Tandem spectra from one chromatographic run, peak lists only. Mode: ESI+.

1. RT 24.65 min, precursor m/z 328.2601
peaks = [(310.356, 100), (282.322, 6), (311.389, 3)]

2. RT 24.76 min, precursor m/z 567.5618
peaks = [(284.311, 100), (549.461, 76), (507.472, 42), (509.306, 21), (495.497, 21), (493.559, 10), (531.390, 10), (339.389, 10), (423.405, 9), (550.473, 8), (379.319, 8), (435.438, 7), (426.675, 7), (393.428, 7)]

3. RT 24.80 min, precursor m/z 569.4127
peaks = [(288.265, 100), (551.394, 29), (509.472, 12), (552.425, 10), (285.298, 7), (287.329, 4), (533.516, 4), (497.499, 4), (512.254, 4), (429.507, 3), (397.428, 3), (513.250, 3), (481.440, 3), (423.433, 3)]

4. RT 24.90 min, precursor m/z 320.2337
peaks = [(302.090, 100), (303.212, 57), (262.876, 13), (292.343, 11), (263.966, 11), (257.209, 11), (201.149, 9), (180.092, 8), (169.022, 8), (137.134, 7), (198.202, 7), (177.170, 7), (95.053, 7), (305.755, 6)]

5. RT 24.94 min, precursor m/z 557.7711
peaks = [(539.473, 100), (540.569, 96), (497.492, 45), (515.162, 27), (483.358, 26), (498.334, 20), (439.289, 20), (411.384, 18), (541.672, 15), (311.294, 15), (294.188, 14), (425.364, 14), (371.378, 14), (512.419, 13)]

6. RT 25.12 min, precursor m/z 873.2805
peaks = [(688.644, 100), (855.404, 21), (687.651, 15), (856.531, 11), (771.671, 9), (592.523, 8), (591.623, 7), (674.691, 6), (813.443, 6), (829.625, 6), (854.454, 4), (595.517, 4), (731.629, 4), (744.357, 4)]

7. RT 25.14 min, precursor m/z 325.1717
peaks = [(307.231, 100), (289.294, 21), (267.171, 11), (265.158, 10), (308.308, 10), (279.207, 7), (193.095, 7), (283.149, 7), (165.060, 6), (306.221, 6), (223.128, 5), (213.123, 4), (125.126, 4), (177.127, 4)]

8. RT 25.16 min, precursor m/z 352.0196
peaks = [(334.293, 100), (87.986, 85), (333.267, 70), (282.302, 47), (293.272, 33), (335.315, 31), (292.332, 23), (268.305, 21), (109.020, 19), (277.295, 18), (270.306, 16), (254.313, 14), (295.346, 11), (165.058, 10)]

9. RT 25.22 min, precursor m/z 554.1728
peaks = [(537.517, 100), (536.502, 17), (284.307, 10), (283.314, 10), (272.341, 5), (282.331, 5), (371.176, 4), (535.626, 3), (327.295, 3), (369.266, 3), (449.399, 2), (343.264, 2)]

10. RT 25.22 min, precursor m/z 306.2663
peaks = [(306.265, 100), (101.081, 4), (220.846, 4), (182.978, 3), (204.757, 3), (113.897, 3)]

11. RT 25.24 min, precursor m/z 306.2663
peaks = [(289.224, 100), (271.212, 43), (288.227, 19), (191.149, 6), (165.131, 5), (135.122, 5), (175.097, 5), (193.125, 5), (250.221, 4), (179.211, 4), (163.071, 4), (136.039, 3), (210.197, 3), (218.157, 3)]

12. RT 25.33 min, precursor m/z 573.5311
peaks = [(304.187, 100), (556.475, 75), (555.370, 63), (434.019, 42), (292.205, 29), (513.511, 25), (515.487, 22), (557.398, 22), (537.378, 22), (485.444, 18), (514.372, 18), (499.274, 18), (487.430, 15), (328.156, 15)]

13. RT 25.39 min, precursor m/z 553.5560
peaks = [(283.229, 100), (282.233, 54), (284.220, 53), (271.239, 53), (270.239, 33), (272.225, 28), (535.397, 3), (266.187, 3)]

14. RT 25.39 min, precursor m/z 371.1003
peaks = [(285.010, 100), (195.036, 78), (266.999, 60), (355.070, 56), (310.311, 41), (116.968, 18), (281.051, 11), (354.336, 8), (299.062, 7), (335.202, 7), (268.950, 6), (149.045, 5), (268.978, 4), (310.996, 4)]

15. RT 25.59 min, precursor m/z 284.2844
peaks = [(266.214, 100), (248.213, 57), (267.206, 30), (249.200, 16), (265.257, 4), (213.159, 3), (247.270, 3), (227.266, 3), (150.041, 3), (164.074, 3), (199.160, 3), (178.098, 3), (185.145, 3), (128.014, 2)]

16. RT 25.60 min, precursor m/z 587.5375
peaks = [(531.263, 100), (348.317, 13), (564.482, 9), (266.021, 9), (319.326, 9), (203.183, 9), (131.100, 8), (567.489, 8), (248.129, 8)]

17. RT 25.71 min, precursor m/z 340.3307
peaks = [(322.339, 100), (309.251, 30), (323.370, 22), (312.342, 19), (185.951, 16), (269.284, 10), (284.243, 9), (266.224, 8), (298.249, 8), (280.197, 8), (199.918, 8), (228.199, 8), (242.197, 8), (171.966, 7)]

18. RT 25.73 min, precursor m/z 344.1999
peaks = [(344.199, 100), (327.265, 17), (280.263, 15), (326.322, 11), (263.191, 9), (283.270, 8), (241.294, 8), (342.401, 6), (325.658, 5), (260.067, 5), (288.225, 4), (315.172, 4), (204.053, 4), (272.198, 4)]

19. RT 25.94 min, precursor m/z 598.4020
peaks = [(219.139, 100), (220.122, 70), (581.174, 23), (525.376, 5), (203.083, 2), (524.381, 2)]

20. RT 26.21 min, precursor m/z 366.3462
peaks = [(324.361, 100), (123.117, 48), (124.120, 29), (348.216, 27), (110.105, 22), (111.115, 21), (296.288, 18), (90.868, 18), (93.028, 18), (323.691, 17), (217.206, 17), (296.148, 16), (145.179, 16), (145.106, 16)]

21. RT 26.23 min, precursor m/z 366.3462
peaks = [(348.337, 100), (349.376, 48), (324.392, 18), (330.337, 15), (307.270, 14), (338.335, 12), (268.292, 11), (240.265, 11), (198.229, 9), (306.261, 9), (123.124, 8), (254.273, 8), (212.194, 8), (309.194, 7)]

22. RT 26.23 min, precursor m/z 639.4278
peaks = [(583.248, 100), (184.073, 74), (527.185, 48), (582.245, 20), (394.087, 16), (526.186, 16), (185.077, 10), (395.091, 9), (468.250, 8), (255.759, 7), (334.856, 7), (471.125, 6), (324.374, 6), (240.111, 6)]

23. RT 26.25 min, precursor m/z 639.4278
peaks = [(583.360, 100), (582.435, 27), (621.544, 13), (579.544, 12), (184.040, 6), (595.418, 5), (581.424, 4), (622.628, 4), (565.500, 4), (554.126, 4), (185.165, 4), (603.516, 3), (584.153, 2), (523.616, 2)]

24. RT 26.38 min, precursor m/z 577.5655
peaks = [(308.289, 100), (296.289, 89), (282.265, 85), (559.470, 33), (560.466, 26), (517.434, 15), (270.331, 14), (569.073, 12), (291.197, 11), (561.479, 8), (518.421, 8), (265.246, 7), (522.486, 7), (273.320, 7)]

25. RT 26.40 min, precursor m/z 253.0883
peaks = [(235.120, 100), (195.036, 56), (211.032, 47), (193.122, 30), (236.226, 21), (196.172, 18), (169.088, 8), (217.133, 8), (138.141, 7), (151.047, 6), (218.226, 6), (137.172, 6), (178.209, 5), (109.141, 4)]

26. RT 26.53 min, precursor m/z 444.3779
peaks = [(311.295, 100), (176.992, 40), (175.001, 15), (384.254, 12), (325.310, 11), (285.855, 7), (430.031, 6), (144.927, 6), (276.253, 6), (362.918, 5), (339.988, 5), (272.801, 5), (341.810, 5), (380.111, 5)]

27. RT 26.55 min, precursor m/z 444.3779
peaks = [(311.328, 100), (176.931, 95), (427.427, 65), (426.320, 61), (384.280, 41), (365.403, 21), (325.385, 17), (429.138, 13), (304.313, 11), (409.436, 9), (370.390, 8), (385.865, 7), (297.372, 7), (413.887, 6)]

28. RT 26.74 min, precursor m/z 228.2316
peaks = [(211.150, 100), (193.173, 96), (175.114, 44), (210.256, 34), (96.987, 6), (151.171, 6), (128.072, 5), (211.869, 4), (95.084, 3), (192.243, 3), (129.160, 3), (109.103, 2), (127.119, 2), (116.125, 2)]

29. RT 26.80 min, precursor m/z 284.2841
peaks = [(266.239, 100), (267.238, 95), (248.232, 58), (249.232, 54), (247.233, 7), (284.284, 7), (199.137, 5), (213.142, 4), (150.057, 4), (185.130, 4), (265.320, 4), (164.131, 4), (97.120, 3), (129.016, 3)]

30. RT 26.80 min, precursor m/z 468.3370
peaks = [(296.322, 100), (468.335, 68), (450.325, 59), (294.316, 58), (314.332, 51), (295.319, 45), (312.326, 21), (394.298, 19), (313.330, 18), (393.296, 8), (449.324, 6), (392.292, 3), (448.318, 2)]

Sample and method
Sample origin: Homo sapiens
Mass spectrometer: LTQ Orbitrap Velos
Method: lipidomics, positive mode
Treatment: mock infection
Time: 7 hours
Material: Calu-3 2B4 cells
Title: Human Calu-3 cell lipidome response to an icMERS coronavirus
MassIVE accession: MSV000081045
